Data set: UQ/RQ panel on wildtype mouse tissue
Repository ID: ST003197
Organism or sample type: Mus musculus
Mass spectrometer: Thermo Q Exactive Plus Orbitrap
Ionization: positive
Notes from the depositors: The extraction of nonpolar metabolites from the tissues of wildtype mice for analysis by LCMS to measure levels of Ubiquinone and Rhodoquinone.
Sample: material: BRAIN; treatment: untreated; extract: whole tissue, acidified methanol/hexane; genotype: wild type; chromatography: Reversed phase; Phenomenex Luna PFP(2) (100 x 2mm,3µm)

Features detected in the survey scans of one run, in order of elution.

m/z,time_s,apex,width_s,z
912.730,392,2.2e4,3,-
924.799,393,4.2e4,7,-
624.600,393,3.2e4,38,-
891.676,394,3.4e4,3,-
929.766,394,2.3e4,12,-
841.539,395,2.2e4,19,-
611.594,396,5.3e4,18,-
899.798,396,3.7e4,9,-
907.679,397,4.3e4,50,-
913.721,397,3.1e4,31,-
933.698,397,3.0e4,50,-
908.696,397,2.6e4,20,-
884.683,397,2.3e4,23,-
871.718,397,2.3e4,7,-
819.580,397,2.3e4,31,-
870.723,397,2.5e4,9,-
636.596,398,3.9e4,4,-
772.529,398,2.3e4,3,-
618.630,400,2.6e4,36,-
885.698,401,2.9e4,26,-
882.659,401,2.3e4,9,-
892.681,401,3.5e4,31,-
665.628,401,3.4e4,28,-
703.553,401,3.0e4,4,-
774.553,401,2.2e4,24,-
670.627,403,4.1e4,39,-
879.630,405,8.2e4,23,1
664.626,405,6.3e4,33,-
891.682,405,5.0e4,65,-
682.637,405,4.9e4,36,-
797.576,405,3.4e4,6,-
765.526,407,3.0e4,31,-
683.642,407,2.7e4,32,-
652.631,408,3.9e4,30,1
907.663,408,3.3e4,3,-
878.728,408,2.4e4,6,-
945.727,410,3.3e4,13,1
963.712,411,3.4e4,10,-
929.751,412,2.6e4,4,1
901.814,413,9.3e4,7,1
907.784,413,4.8e4,5,-
964.715,413,3.1e4,12,1
601.515,413,2.5e4,9,1
931.775,413,2.3e4,7,-
937.712,413,5.6e4,17,-
898.742,413,4.5e4,18,1
947.740,413,2.8e4,12,-
939.711,414,3.2e4,12,-
938.711,416,3.7e4,22,-
855.750,417,3.2e4,9,-
843.693,418,4.7e4,9,1
828.709,418,4.2e4,8,-
827.718,419,5.7e4,8,-
822.764,419,3.2e4,5,-
912.715,421,3.9e4,4,1
907.673,421,4.5e4,22,1
935.728,421,4.5e4,10,-
883.675,421,4.3e4,70,-
701.408,421,4.0e4,80,-
885.693,421,3.9e4,25,1
918.697,421,3.2e4,52,-
868.703,421,3.0e4,21,-
611.610,421,2.9e4,6,-
633.644,421,2.9e4,63,-
865.671,421,2.6e4,9,1
892.679,421,2.6e4,17,-
604.612,421,2.5e4,20,-
898.757,424,3.0e4,5,-
625.399,424,2.6e4,120,-
912.732,425,3.0e4,12,-
892.692,425,2.5e4,4,-
915.689,427,2.3e4,12,-
884.686,430,2.7e4,32,-
850.665,431,2.3e4,23,-
883.686,432,4.9e4,12,-
890.638,432,2.9e4,45,-
915.697,435,2.4e4,4,-
881.652,435,2.7e4,5,-
772.529,437,2.3e4,9,-
626.670,438,4.0e4,14,1
892.685,440,2.7e4,14,-
833.685,440,2.6e4,9,-
772.508,440,2.5e4,14,-
908.670,440,2.3e4,4,-
868.698,440,2.5e4,13,-
677.476,446,2.3e4,9,-
965.726,446,2.5e4,13,-
949.761,446,2.5e4,14,1
902.826,447,7.4e4,10,1
658.511,449,2.9e4,169,-
966.732,449,2.4e4,14,1
912.728,449,2.9e4,16,-
710.513,449,2.2e4,24,-
876.808,450,9.2e4,10,1
939.718,450,3.6e4,15,-
679.483,450,3.6e4,288,-
891.678,452,3.9e4,5,-
941.708,452,3.0e4,23,-
940.722,453,2.8e4,14,-
915.696,453,2.9e4,25,-
878.829,453,2.7e4,13,-
855.749,455,9.5e4,9,1
850.805,455,5.1e4,9,-
871.719,457,9.2e4,10,1
913.721,457,3.6e4,19,-
868.705,457,2.5e4,9,-
614.488,457,2.4e4,24,-
907.654,457,2.9e4,3,-
872.735,461,2.7e4,8,-
892.684,463,3.5e4,43,-
912.737,463,3.0e4,9,-
791.543,463,2.5e4,46,-
819.586,463,2.3e4,12,-
915.690,464,2.3e4,20,1
934.580,464,2.4e4,7,-
638.616,467,4.8e4,39,-
907.678,469,4.0e4,29,-
913.730,469,3.4e4,17,-
703.553,469,2.6e4,7,-
667.644,470,2.5e4,22,-
934.575,470,2.3e4,4,-
891.678,471,5.3e4,41,-
640.591,471,3.8e4,83,-
910.700,472,4.2e4,74,-
908.688,472,2.4e4,24,-
883.678,472,4.0e4,36,1
935.732,472,3.6e4,39,-
879.623,472,2.6e4,33,-
890.637,473,4.4e4,96,-
772.508,473,2.6e4,11,-
938.730,473,2.6e4,38,-
939.731,473,2.5e4,23,-
752.540,473,4.9e4,30,1
934.579,475,2.4e4,8,-
614.489,477,2.5e4,22,-
833.661,477,2.7e4,24,1
780.579,477,2.5e4,39,-
819.579,477,2.4e4,34,-
621.435,478,2.7e4,6,-
748.558,481,2.9e4,68,-
772.509,481,2.6e4,4,-
862.528,481,2.6e4,37,1
936.731,481,2.4e4,12,-
780.573,481,2.3e4,1,-
614.487,482,2.6e4,5,-
772.507,483,2.3e4,1,-
912.743,484,3.2e4,22,-
772.528,484,2.2e4,1,-
906.865,484,2.9e4,5,-
778.570,484,2.8e4,45,-
869.714,485,3.5e4,1,-
772.528,485,2.3e4,3,-
934.578,486,2.3e4,5,-
610.612,486,6.2e4,80,-
918.702,486,3.5e4,3,-
925.752,486,2.6e4,2,-
913.721,486,2.4e4,2,1
943.713,486,2.5e4,10,-
909.692,486,6.3e4,43,-
913.730,486,3.2e4,9,1
938.730,486,2.3e4,10,-
908.682,486,2.2e4,8,-
631.542,487,3.0e4,36,-
774.553,487,2.2e4,17,-
772.510,487,2.8e4,2,-
935.736,487,3.0e4,2,-
906.865,488,3.0e4,3,-
767.529,488,3.0e4,90,-
833.660,488,2.4e4,35,-
912.744,488,2.5e4,2,-
941.706,489,2.4e4,8,-
614.483,489,2.3e4,2,-
885.695,489,3.6e4,61,-
915.684,489,2.7e4,2,-
865.675,489,2.6e4,8,-
881.642,489,2.5e4,9,-
792.541,489,2.5e4,3,-
772.508,489,2.9e4,4,-
906.872,490,2.5e4,3,1
772.529,490,2.3e4,5,-
753.548,490,2.3e4,7,-
933.697,491,3.9e4,4,-
918.703,491,3.5e4,4,-
939.729,491,3.1e4,3,-
884.682,491,2.9e4,17,-
819.582,491,2.4e4,7,1
868.698,491,3.0e4,34,-
913.731,491,3.4e4,6,1
881.651,491,2.5e4,2,-
748.563,492,2.5e4,1,-
780.582,492,3.0e4,12,-
881.642,492,2.5e4,9,-
879.617,493,2.5e4,5,-
910.264,493,3.5e4,12,-
915.694,493,2.6e4,15,-
871.734,493,2.4e4,1,-
909.671,493,4.2e4,1,-
772.509,494,2.5e4,2,-
748.561,494,2.8e4,1,-
938.728,494,2.3e4,5,-
906.868,495,2.3e4,13,-
755.574,495,2.7e4,83,-
748.554,495,2.6e4,5,-
772.528,495,2.3e4,4,-
780.583,496,2.4e4,3,-
732.557,496,2.2e4,15,-
772.507,497,2.6e4,4,-
614.489,498,2.6e4,14,-
926.772,499,2.3e4,12,-
635.463,500,2.9e4,200,-
925.767,500,4.3e4,14,-
935.729,500,3.3e4,8,1
885.695,500,3.1e4,2,-
913.728,500,2.6e4,7,-
884.671,500,2.3e4,2,-
934.881,500,2.5e4,27,-
883.661,501,3.8e4,2,-
772.528,501,2.4e4,3,-
828.546,502,4.0e4,2,-
748.558,502,2.6e4,4,-
912.728,503,2.9e4,1,-
865.679,504,2.4e4,2,-
638.617,504,3.0e4,12,-
913.717,504,2.4e4,1,-
793.556,504,2.3e4,8,-
769.553,504,2.8e4,65,1
808.488,504,2.5e4,14,-
772.507,505,2.3e4,4,-
906.845,506,2.3e4,1,-
793.563,506,2.3e4,2,-
899.755,506,3.9e4,15,1
883.653,506,2.6e4,4,-
915.695,506,2.6e4,11,-
941.713,506,2.4e4,14,1
701.406,507,3.0e4,5,-
808.463,507,2.7e4,2,-
925.754,507,2.7e4,3,-
935.708,508,3.2e4,1,-
615.573,509,8.0e4,1,-
635.467,509,2.6e4,1,-
701.403,509,3.1e4,1,-
615.587,510,7.7e4,3,-
772.529,510,2.6e4,8,-
865.674,510,2.3e4,8,-
614.485,510,2.2e4,1,-
610.613,510,6.4e4,18,-
933.699,510,3.6e4,24,-
937.721,510,3.2e4,3,-
774.557,510,2.4e4,6,1
935.732,511,3.6e4,7,-
744.571,511,2.4e4,9,-
777.572,511,3.1e4,110,-
925.745,511,2.7e4,1,-
772.507,511,2.5e4,1,-
808.465,513,3.1e4,2,-
883.675,513,4.4e4,1,-
605.534,513,2.7e4,73,-
615.573,513,8.3e4,2,-
883.675,515,3.5e4,3,-
871.725,515,3.2e4,19,-
924.760,515,3.0e4,3,-
899.758,515,2.6e4,3,-
939.734,515,2.4e4,3,-
748.562,516,3.0e4,2,-
912.733,516,4.1e4,13,-
753.545,516,2.3e4,5,-
638.618,517,3.1e4,32,-
614.489,517,2.6e4,20,-
697.656,518,2.4e4,45,-
879.618,518,2.4e4,7,-
909.693,518,8.5e4,63,1
615.587,518,8.5e4,5,-
867.694,518,6.7e4,86,1
891.684,518,6.6e4,85,1
907.679,518,5.6e4,90,1
935.732,518,5.3e4,12,-
898.749,518,5.0e4,2,-
870.714,518,4.4e4,4,-
918.703,518,4.3e4,43,-
871.722,518,4.0e4,7,-
915.695,518,3.8e4,5,-
865.674,518,3.7e4,11,-
941.708,518,3.4e4,5,1
881.648,518,3.3e4,11,1
884.671,518,3.1e4,10,-
939.733,518,2.9e4,9,-
905.641,518,2.5e4,2,-
889.665,518,2.4e4,5,-
945.728,518,2.3e4,5,-
633.639,518,2.3e4,1,-
944.722,518,2.2e4,15,-
660.494,519,2.5e4,128,-
906.867,519,2.4e4,10,-
615.573,520,8.6e4,3,-
685.437,520,8.5e4,210,-
832.679,520,7.8e4,9,-
701.408,520,7.7e4,1,1
849.648,520,3.4e4,1,-
850.671,520,2.6e4,11,-
760.586,520,2.5e4,12,-
793.563,520,2.3e4,6,-
772.528,521,2.3e4,5,-
748.554,521,3.1e4,16,-
918.711,521,2.7e4,2,-
614.489,522,2.5e4,10,-
913.726,522,3.5e4,26,-
943.715,522,3.4e4,17,-
703.551,522,3.2e4,124,-
915.687,522,3.0e4,2,-
925.737,522,2.5e4,1,-
615.573,522,8.5e4,5,-
941.712,522,2.4e4,11,-
899.751,523,2.3e4,5,-
788.488,524,2.2e4,1,-
935.708,524,3.9e4,2,-
866.678,524,2.2e4,12,-
772.507,525,2.4e4,4,-
703.545,526,3.3e4,2,-
924.756,526,3.1e4,6,-
899.749,526,2.4e4,2,-
925.745,526,2.3e4,2,-
802.460,526,2.3e4,1,-
748.551,526,3.0e4,6,-
774.552,526,2.3e4,3,-
610.613,527,6.9e4,5,-
614.485,527,2.4e4,1,-
808.467,528,3.7e4,14,-
782.565,528,2.5e4,26,-
793.556,528,2.3e4,12,-
915.692,528,2.7e4,11,1
615.572,529,8.3e4,1,-
748.561,529,3.1e4,2,-
879.627,529,2.4e4,3,-
912.734,529,3.1e4,24,-
908.688,529,2.3e4,5,-
862.531,530,3.2e4,79,1
614.483,530,2.5e4,1,-
829.547,530,2.5e4,29,-
772.529,530,2.3e4,3,-
686.436,530,3.2e4,128,1
748.551,530,2.8e4,2,-
832.655,530,3.0e4,2,-
615.573,532,8.4e4,3,-
748.560,532,2.8e4,1,-
788.488,533,2.4e4,10,-
865.676,533,2.5e4,10,-
610.613,533,6.2e4,8,-
870.716,533,3.6e4,33,-
884.680,533,2.8e4,31,-
774.552,533,2.2e4,18,-
933.698,533,3.6e4,64,-
772.528,533,2.8e4,11,-
939.734,533,2.3e4,7,-
881.651,533,2.2e4,2,1
915.699,533,2.8e4,2,1
832.681,534,3.4e4,7,-
890.637,534,2.9e4,25,-
614.489,535,2.7e4,8,-
933.693,535,2.6e4,2,-
788.490,536,2.5e4,5,-
640.591,538,2.6e4,14,-
615.585,538,8.7e4,2,-
809.472,538,2.4e4,9,-
610.614,538,6.0e4,1,-
832.680,538,3.3e4,4,-
614.486,540,2.4e4,4,-
899.732,543,2.5e4,3,-
615.586,543,8.9e4,1,-
925.719,543,2.8e4,1,-
865.677,543,2.7e4,11,1
881.646,543,2.4e4,11,-
939.732,543,2.3e4,8,-
625.399,543,2.6e4,63,-
793.558,543,2.5e4,12,-
753.547,543,2.3e4,2,-
772.510,543,2.4e4,3,-
615.573,544,9.1e4,12,-
660.494,544,2.3e4,21,-
611.616,544,3.5e4,158,-
868.700,544,3.4e4,17,-
621.441,544,3.4e4,99,-
732.558,544,2.2e4,16,1
748.554,545,3.2e4,13,-
912.736,545,3.1e4,3,-
821.434,545,2.4e4,3,-
937.727,546,4.7e4,43,-
912.726,546,4.0e4,1,1
918.706,546,4.0e4,2,-
701.409,546,3.5e4,15,-
915.694,546,3.2e4,7,1
640.591,546,2.7e4,39,-
936.728,546,2.5e4,24,-
889.660,546,2.3e4,2,-
638.642,546,2.3e4,1,-
748.547,546,3.0e4,2,-
615.586,547,8.8e4,3,-
635.463,547,3.3e4,72,-
623.507,547,2.3e4,25,-
935.709,547,3.7e4,1,-
918.705,547,3.6e4,10,-
